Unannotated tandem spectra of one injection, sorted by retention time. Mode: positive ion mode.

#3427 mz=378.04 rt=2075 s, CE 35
309.94 | 100

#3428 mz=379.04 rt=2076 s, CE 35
310.14 | 38; 311.02 | 100

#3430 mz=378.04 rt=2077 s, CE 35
309.97 | 100

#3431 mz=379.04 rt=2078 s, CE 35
309.97 | 30; 310.97 | 100

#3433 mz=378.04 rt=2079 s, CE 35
309.97 | 100

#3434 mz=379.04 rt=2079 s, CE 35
309.98 | 31; 310.97 | 100

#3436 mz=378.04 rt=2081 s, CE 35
309.96 | 100

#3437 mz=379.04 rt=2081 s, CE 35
310.01 | 31; 310.99 | 100

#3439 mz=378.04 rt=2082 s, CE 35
309.99 | 100

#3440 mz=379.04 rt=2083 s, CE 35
309.98 | 31; 310.97 | 100

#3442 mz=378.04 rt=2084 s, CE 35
309.99 | 100

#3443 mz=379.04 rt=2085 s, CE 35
310.00 | 31; 310.98 | 100

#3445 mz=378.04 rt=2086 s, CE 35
309.97 | 100

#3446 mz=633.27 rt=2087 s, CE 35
309.21 | 1; 347.19 | 2; 365.18 | 4; 421.18 | 3; 471.28 | 100; 472.32 | 9; 600.29 | 1; 605.32 | 3

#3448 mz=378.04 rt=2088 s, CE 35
310.00 | 100

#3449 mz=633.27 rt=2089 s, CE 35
309.15 | 1; 347.20 | 2; 365.18 | 5; 421.23 | 3; 471.28 | 100; 472.29 | 9; 605.41 | 3

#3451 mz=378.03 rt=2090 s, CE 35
309.96 | 100

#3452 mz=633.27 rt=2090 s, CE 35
309.23 | 1; 347.19 | 2; 365.12 | 5; 421.16 | 4; 471.26 | 100; 472.27 | 8; 600.28 | 1; 605.28 | 3

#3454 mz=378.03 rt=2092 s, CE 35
309.96 | 100

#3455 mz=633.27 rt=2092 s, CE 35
309.22 | 2; 347.13 | 2; 365.16 | 5; 421.20 | 3; 443.22 | 1; 471.27 | 100; 472.28 | 7; 605.34 | 3

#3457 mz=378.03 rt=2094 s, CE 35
309.97 | 100

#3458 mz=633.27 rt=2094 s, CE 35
309.26 | 2; 347.16 | 2; 365.23 | 5; 421.15 | 4; 471.26 | 100; 472.26 | 7; 605.34 | 3

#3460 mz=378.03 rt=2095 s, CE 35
309.98 | 100

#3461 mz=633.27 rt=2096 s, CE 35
309.30 | 2; 347.10 | 2; 365.17 | 5; 421.26 | 4; 443.29 | 1; 471.27 | 100; 472.29 | 8; 600.36 | 1; 601.36 | 1; 605.34 | 3

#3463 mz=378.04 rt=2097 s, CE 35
309.96 | 100

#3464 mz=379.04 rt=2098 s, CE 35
310.01 | 30; 310.98 | 100

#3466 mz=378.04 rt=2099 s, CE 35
309.96 | 100

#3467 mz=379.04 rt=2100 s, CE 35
309.99 | 29; 310.98 | 100

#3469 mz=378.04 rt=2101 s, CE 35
309.98 | 100

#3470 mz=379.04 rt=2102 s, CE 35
310.13 | 39; 311.02 | 100

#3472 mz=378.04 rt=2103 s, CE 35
309.98 | 100

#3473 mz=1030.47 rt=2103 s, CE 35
308.18 | 3; 314.24 | 2; 667.51 | 1; 754.37 | 2; 830.04 | 2; 832.31 | 2; 850.26 | 2; 865.31 | 2; 868.27 | 4; 883.12 | 2; 939.59 | 1; 962.12 | 2; 976.34 | 1; 980.36 | 32; 994.44 | 9; 999.89 | 2; 1011.73 | 9; 1012.36 | 100

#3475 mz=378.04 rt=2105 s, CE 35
309.98 | 100

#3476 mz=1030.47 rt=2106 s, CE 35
308.16 | 5; 432.29 | 1; 595.79 | 1; 616.98 | 2; 687.98 | 1; 726.22 | 1; 757.45 | 1; 849.86 | 1; 925.86 | 2; 947.32 | 2; 949.02 | 1; 961.77 | 2; 980.33 | 54; 992.80 | 2; 994.40 | 3; 1001.23 | 2; 1007.46 | 4; 1012.33 | 100

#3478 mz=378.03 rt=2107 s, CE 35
309.97 | 100

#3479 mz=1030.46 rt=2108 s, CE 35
308.20 | 3; 397.36 | 3; 653.19 | 3; 722.19 | 3; 746.07 | 3; 762.88 | 3; 780.53 | 3; 850.11 | 2; 851.09 | 2; 865.13 | 3; 868.28 | 9; 869.57 | 3; 874.27 | 2; 883.35 | 3; 926.64 | 4; 980.18 | 86; 993.95 | 5; 1012.32 | 100

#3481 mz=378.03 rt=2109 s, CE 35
309.97 | 100

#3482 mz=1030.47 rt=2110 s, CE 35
308.33 | 3; 617.48 | 6; 746.51 | 4; 764.35 | 3; 780.27 | 3; 816.37 | 3; 821.63 | 3; 832.39 | 5; 850.25 | 12; 868.25 | 9; 883.50 | 3; 885.95 | 3; 907.97 | 7; 926.10 | 2; 926.80 | 3; 980.27 | 52; 994.31 | 4; 1012.25 | 100

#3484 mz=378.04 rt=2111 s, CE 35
309.97 | 100

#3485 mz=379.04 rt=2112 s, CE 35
310.01 | 29; 310.99 | 100

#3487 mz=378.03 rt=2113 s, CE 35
309.97 | 100

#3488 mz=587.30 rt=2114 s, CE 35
203.15 | 3; 259.05 | 10; 327.20 | 3; 351.22 | 8; 355.29 | 5; 387.21 | 4; 407.35 | 9; 425.28 | 80; 426.31 | 5; 431.22 | 61; 432.21 | 2; 457.16 | 4; 471.28 | 3; 489.28 | 79; 490.25 | 7; 517.26 | 100; 518.38 | 8; 569.34 | 14

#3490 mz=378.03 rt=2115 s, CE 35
309.95 | 100

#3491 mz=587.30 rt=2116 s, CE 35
203.09 | 3; 259.15 | 8; 269.13 | 3; 331.21 | 4; 351.23 | 8; 355.28 | 4; 387.21 | 5; 407.36 | 8; 425.30 | 70; 426.34 | 4; 431.24 | 80; 432.24 | 4; 457.22 | 3; 489.28 | 45; 490.35 | 3; 517.24 | 100; 518.17 | 9; 569.31 | 16

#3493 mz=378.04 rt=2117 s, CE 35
309.96 | 100

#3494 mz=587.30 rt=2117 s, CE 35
259.15 | 8; 331.17 | 4; 351.32 | 9; 355.32 | 4; 387.16 | 5; 407.28 | 8; 425.30 | 69; 426.33 | 6; 431.23 | 77; 432.26 | 5; 457.17 | 3; 471.44 | 5; 489.29 | 35; 490.38 | 3; 517.26 | 100; 518.28 | 7; 569.27 | 15; 570.38 | 3

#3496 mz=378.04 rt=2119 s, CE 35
309.94 | 100

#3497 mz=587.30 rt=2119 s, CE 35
259.06 | 10; 331.17 | 3; 351.32 | 10; 355.23 | 5; 387.25 | 5; 407.37 | 8; 425.27 | 74; 426.36 | 5; 431.24 | 59; 432.23 | 5; 443.25 | 4; 457.28 | 3; 471.42 | 5; 489.28 | 35; 490.20 | 4; 517.26 | 100; 518.34 | 9; 569.29 | 17

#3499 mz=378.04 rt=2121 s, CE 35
309.95 | 100

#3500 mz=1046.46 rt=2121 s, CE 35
362.16 | 11; 597.30 | 8; 615.37 | 15; 633.35 | 19; 651.22 | 6; 737.40 | 8; 744.24 | 10; 755.27 | 13; 762.26 | 33; 780.26 | 41; 834.36 | 9; 866.25 | 25; 884.25 | 100; 917.34 | 14; 924.32 | 18; 942.33 | 56; 996.26 | 8; 1028.26 | 35

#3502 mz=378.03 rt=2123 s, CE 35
309.97 | 100

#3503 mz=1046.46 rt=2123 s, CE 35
362.12 | 10; 597.29 | 10; 615.30 | 19; 633.34 | 16; 705.45 | 6; 737.34 | 8; 744.37 | 9; 755.25 | 10; 762.24 | 35; 780.28 | 39; 834.44 | 10; 866.23 | 31; 884.33 | 100; 917.31 | 13; 924.37 | 15; 942.34 | 57; 1010.18 | 6; 1028.26 | 39

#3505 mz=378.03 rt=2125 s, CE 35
309.97 | 100

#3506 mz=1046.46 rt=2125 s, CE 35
362.19 | 11; 597.29 | 6; 615.34 | 15; 633.29 | 21; 651.35 | 7; 744.27 | 7; 755.22 | 7; 762.33 | 37; 780.32 | 42; 813.14 | 6; 834.27 | 8; 866.22 | 24; 884.35 | 100; 917.29 | 13; 924.29 | 20; 942.31 | 62; 996.44 | 6; 1028.34 | 38

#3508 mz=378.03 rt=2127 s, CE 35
309.97 | 100

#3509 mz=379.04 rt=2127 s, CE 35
310.12 | 38; 311.04 | 100

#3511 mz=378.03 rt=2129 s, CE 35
309.99 | 100

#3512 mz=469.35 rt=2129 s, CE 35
307.01 | 17; 333.04 | 39; 334.97 | 13; 363.25 | 20; 363.99 | 13; 366.29 | 17; 388.30 | 24; 400.75 | 100; 404.66 | 17; 411.31 | 24; 422.92 | 69; 433.40 | 33; 435.62 | 18; 451.10 | 58; 452.21 | 31; 459.29 | 25; 460.53 | 27; 461.55 | 20

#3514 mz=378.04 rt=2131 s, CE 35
309.97 | 100

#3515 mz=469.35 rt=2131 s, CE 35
283.77 | 15; 288.94 | 18; 307.11 | 36; 333.01 | 66; 388.77 | 21; 400.78 | 100; 406.48 | 29; 423.04 | 74; 426.17 | 18; 433.00 | 20; 433.78 | 21; 437.71 | 29; 442.28 | 26; 451.20 | 80; 456.20 | 22; 459.92 | 20; 460.74 | 37; 462.97 | 22

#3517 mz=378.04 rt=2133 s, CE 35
309.97 | 100

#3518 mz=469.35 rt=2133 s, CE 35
253.02 | 12; 301.29 | 14; 333.05 | 36; 345.20 | 11; 359.25 | 11; 374.87 | 13; 377.07 | 15; 396.13 | 12; 400.60 | 100; 407.06 | 11; 414.84 | 14; 423.05 | 43; 433.25 | 14; 433.91 | 15; 451.14 | 55; 452.18 | 15; 457.63 | 16; 459.93 | 78

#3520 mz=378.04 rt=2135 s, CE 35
309.96 | 100

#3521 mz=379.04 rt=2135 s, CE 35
309.98 | 29; 310.96 | 100

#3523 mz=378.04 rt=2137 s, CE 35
309.99 | 100

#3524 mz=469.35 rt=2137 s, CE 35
306.61 | 15; 317.24 | 25; 325.11 | 20; 332.94 | 38; 348.24 | 19; 355.90 | 28; 378.36 | 15; 384.77 | 25; 400.54 | 41; 411.91 | 24; 423.03 | 58; 433.19 | 16; 451.28 | 40; 451.99 | 19; 453.98 | 18; 459.99 | 100; 460.66 | 30; 461.78 | 29

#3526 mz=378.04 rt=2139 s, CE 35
309.98 | 100

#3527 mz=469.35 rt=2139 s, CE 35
204.13 | 19; 232.03 | 17; 283.28 | 23; 301.01 | 33; 302.32 | 23; 307.37 | 17; 332.82 | 40; 379.55 | 23; 387.44 | 31; 388.74 | 17; 397.52 | 18; 400.84 | 100; 409.04 | 34; 422.81 | 52; 434.08 | 23; 451.13 | 41; 451.98 | 21; 460.08 | 47

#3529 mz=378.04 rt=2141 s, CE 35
310.00 | 100

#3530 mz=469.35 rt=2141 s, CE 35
245.50 | 18; 280.74 | 28; 289.28 | 21; 333.02 | 35; 338.64 | 19; 356.67 | 24; 378.52 | 36; 388.13 | 41; 388.88 | 19; 400.96 | 73; 409.12 | 42; 423.06 | 100; 441.40 | 20; 445.81 | 18; 448.97 | 16; 451.07 | 44; 451.95 | 41; 460.05 | 84

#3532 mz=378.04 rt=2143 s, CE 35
309.98 | 100

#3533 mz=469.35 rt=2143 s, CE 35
301.15 | 23; 307.10 | 31; 331.15 | 35; 333.14 | 85; 337.20 | 20; 346.74 | 19; 356.71 | 22; 401.03 | 98; 405.99 | 22; 409.35 | 24; 410.51 | 46; 422.97 | 71; 433.24 | 26; 436.76 | 22; 439.12 | 26; 450.92 | 100; 458.38 | 42; 460.29 | 46

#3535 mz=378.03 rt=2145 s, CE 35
309.97 | 100

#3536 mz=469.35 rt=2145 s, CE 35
262.26 | 18; 263.30 | 21; 307.49 | 35; 324.96 | 21; 333.12 | 40; 346.84 | 27; 348.20 | 19; 400.93 | 49; 401.89 | 35; 422.73 | 28; 423.37 | 67; 431.54 | 18; 439.06 | 26; 447.12 | 29; 451.19 | 59; 453.95 | 38; 459.98 | 100; 460.88 | 26

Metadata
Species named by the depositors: Jatropha curcas
Mass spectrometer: LTQ-FT (Thermo Fisher Scientific)
Sample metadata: isolate: KDRI2022_MSR1_SSP003; tissue: leaf; organism: Jatropha curcas
Dataset: Jatropha curcas leaf metabolite analysis
